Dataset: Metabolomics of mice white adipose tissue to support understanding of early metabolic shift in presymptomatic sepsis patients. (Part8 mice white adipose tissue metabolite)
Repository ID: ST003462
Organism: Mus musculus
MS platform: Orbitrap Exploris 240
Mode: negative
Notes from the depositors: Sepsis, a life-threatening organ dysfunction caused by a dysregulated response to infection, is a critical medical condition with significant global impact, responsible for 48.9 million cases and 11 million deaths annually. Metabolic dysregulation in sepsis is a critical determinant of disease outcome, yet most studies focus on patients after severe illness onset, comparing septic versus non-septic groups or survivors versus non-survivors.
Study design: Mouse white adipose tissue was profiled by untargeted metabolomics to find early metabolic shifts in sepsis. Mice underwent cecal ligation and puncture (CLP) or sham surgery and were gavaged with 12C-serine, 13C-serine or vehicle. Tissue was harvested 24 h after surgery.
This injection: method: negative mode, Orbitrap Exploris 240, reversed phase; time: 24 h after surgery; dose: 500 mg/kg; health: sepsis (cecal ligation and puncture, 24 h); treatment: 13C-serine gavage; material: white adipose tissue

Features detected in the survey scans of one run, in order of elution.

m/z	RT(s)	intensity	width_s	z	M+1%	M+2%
530.169	348	7.7e4	3	-	-	-
386.016	348	7.3e4	3	-	-	-
393.039	348	7.2e4	3	-	-	-
335.018	348	6.9e4	3	-	-	-
461.172	348	6.8e4	3	-	-	-
146.082	348	6.8e4	3	-	-	-
288.156	348	6.5e4	4	-	-	-
304.996	348	6.3e4	3	-	-	-
358.071	348	6.2e4	3	-	-	-
301.026	348	5.7e4	3	-	-	-
402.979	348	5.6e4	3	-	-	-
366.982	348	5.5e4	3	-	-	-
596.294	348	5.4e4	3	-	-	-
367.003	348	5.3e4	3	-	-	-
378.945	348	5.0e4	3	-	-	-
383.011	348	4.9e4	3	-	-	-
507.131	349	2.3e5	3	-	-	-
380.031	349	2.2e5	3	-	-	-
589.286	349	1.8e5	3	2	64	-
380.183	349	1.5e5	3	1	13	-
370.002	349	1.5e5	3	-	-	-
329.998	349	8.4e4	3	-	-	-
359.973	349	8.1e4	3	-	-	-
385.008	349	7.5e4	4	-	-	-
669.791	349	6.6e4	2	2	75	-
318.114	349	6.1e4	4	-	-	-
445.199	349	6.1e4	4	-	-	-
269.019	349	6.0e4	3	-	-	-
377.183	349	3.7e5	3	1	19	-
382.101	349	1.5e5	3	-	-	-
392.035	349	1.2e5	3	-	-	-
382.006	349	7.8e4	3	-	-	-
272.162	349	7.5e4	4	-	-	-
352.151	349	6.9e4	3	-	-	-
274.141	349	6.5e4	3	-	-	-
348.159	349	5.5e4	3	-	-	-
401.204	349	5.3e4	4	-	-	-
286.177	350	1.6e5	5	1	15	-
204.124	350	8.3e4	3	-	-	-
332.031	351	1.9e5	3	-	-	-
322.003	351	1.3e5	3	-	-	-
808.928	351	6.4e4	3	-	-	-
402.178	351	5.7e4	3	1	40	-
133.907	351	5.3e4	17	-	-	-
366.016	351	2.7e5	3	-	-	-
245.114	351	2.5e5	3	-	-	-
355.987	351	1.8e5	3	-	-	-
344.183	351	1.1e5	2	-	-	-
227.104	351	1.1e5	3	-	-	-
330.167	351	6.5e4	7	-	-	-
130.087	351	6.1e4	3	-	-	-
325.989	352	3.8e5	3	-	-	-
492.145	352	2.9e5	3	-	-	-
327.986	352	2.3e5	3	-	-	-
301.050	352	2.1e5	3	-	-	-
502.174	352	2.1e5	3	-	-	-
291.021	352	1.9e5	3	-	-	-
300.041	352	1.7e5	3	-	-	-
343.198	352	1.7e5	3	-	-	-
318.149	352	1.7e5	3	-	-	-
326.997	352	1.5e5	3	-	-	-
290.013	352	1.0e5	3	-	-	-
328.994	352	9.5e4	3	-	-	-
344.051	352	8.2e4	3	-	-	-
269.112	352	8.0e4	3	-	-	-
446.980	352	7.9e4	3	-	-	-
303.050	352	7.3e4	3	-	-	-
432.142	352	7.1e4	3	-	-	-
317.093	352	7.0e4	3	-	-	-
658.304	352	6.5e4	3	-	-	-
414.034	352	6.1e4	3	-	-	-
348.995	352	4.9e4	3	-	-	-
305.081	353	1.4e5	3	-	-	-
399.273	353	9.9e4	3	-	-	-
492.210	353	6.5e4	3	-	-	-
772.394	353	5.9e4	3	-	-	-
332.014	353	5.4e4	3	-	-	-
321.985	353	5.2e4	2	-	-	-
345.128	353	2.4e5	3	-	-	-
322.020	353	1.0e5	3	-	-	-
321.031	353	7.4e4	3	-	-	-
500.284	353	5.9e4	3	-	-	-
357.008	353	5.7e4	3	-	-	-
320.023	354	3.5e5	3	-	-	-
277.086	354	2.5e5	3	-	-	-
304.130	354	1.7e5	3	-	-	-
356.000	354	1.4e5	3	-	-	-
357.997	354	9.2e4	3	-	-	-
445.195	354	6.7e4	3	-	-	-
440.150	354	6.3e4	3	-	-	-
279.084	355	3.7e5	3	-	-	-
391.199	355	1.2e5	3	-	-	-
149.887	355	7.9e4	21	-	-	-
391.079	355	7.1e4	3	-	-	-
405.251	355	6.5e4	3	-	-	-
391.163	355	6.1e4	3	-	-	-
318.110	355	2.1e5	3	-	-	-
387.189	355	1.0e5	3	-	-	-
424.007	355	1.0e5	3	-	-	-
413.978	355	6.4e4	3	-	-	-
